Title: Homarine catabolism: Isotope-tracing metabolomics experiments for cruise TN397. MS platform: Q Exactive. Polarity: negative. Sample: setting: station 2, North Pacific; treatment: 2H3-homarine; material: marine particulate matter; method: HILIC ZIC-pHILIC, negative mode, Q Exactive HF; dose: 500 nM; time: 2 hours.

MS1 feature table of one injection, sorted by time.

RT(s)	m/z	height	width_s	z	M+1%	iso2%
647	356.9833	2.7e5	30	-	-	-
647	382.4863	1.1e5	27	-	-	-
647	597.4950	9.3e4	26	-	-	-
647	466.9839	8.0e4	34	-	-	-
647	516.6584	6.2e4	5	-	-	-
647	572.9904	4.9e4	7	-	-	-
647	599.4923	4.8e4	9	-	-	-
647	130.0864	4.8e4	11	-	-	-
648	301.9829	3.5e5	41	-	-	-
648	330.4816	2.1e5	26	-	-	-
648	118.0499	1.9e5	6	-	-	-
648	199.9698	1.4e5	41	-	-	-
648	517.9900	1.2e5	29	-	-	-
648	327.4860	9.6e4	19	-	-	-
648	458.9960	5.1e4	23	-	-	-
648	498.3254	4.8e4	18	-	-	-
649	328.4846	1.9e5	36	-	-	-
649	91.9656	1.5e5	35	-	-	-
649	114.9193	8.5e4	55	-	-	-
650	90.0086	2.0e5	44	-	-	-
652	92.9269	5.3e5	11	-	-	-
652	144.8688	1.5e5	50	-	-	-
653	110.9250	5.7e5	13	1	14	84
653	217.0482	2.8e5	13	1	7	35
653	191.0192	4.5e4	9	-	-	-
654	131.8890	2.2e5	18	-	-	-
654	96.9210	7.5e4	8	-	-	-
655	92.9269	5.2e5	6	-	-	-
655	94.9240	3.9e5	34	-	-	-
655	97.9720	2.2e5	40	-	-	-
655	114.9193	1.1e5	8	-	-	-
655	126.9025	1.1e5	12	-	-	-
655	128.8996	7.7e4	10	-	-	-
655	148.8629	5.2e4	17	-	-	-
655	189.0876	4.8e4	8	-	-	-
656	113.9228	4.7e4	53	-	-	-
657	134.8826	2.1e5	8	-	-	-
657	79.9562	1.4e5	11	-	-	-
657	232.9247	5.8e4	9	-	-	-
657	181.0713	5.8e4	18	-	-	-
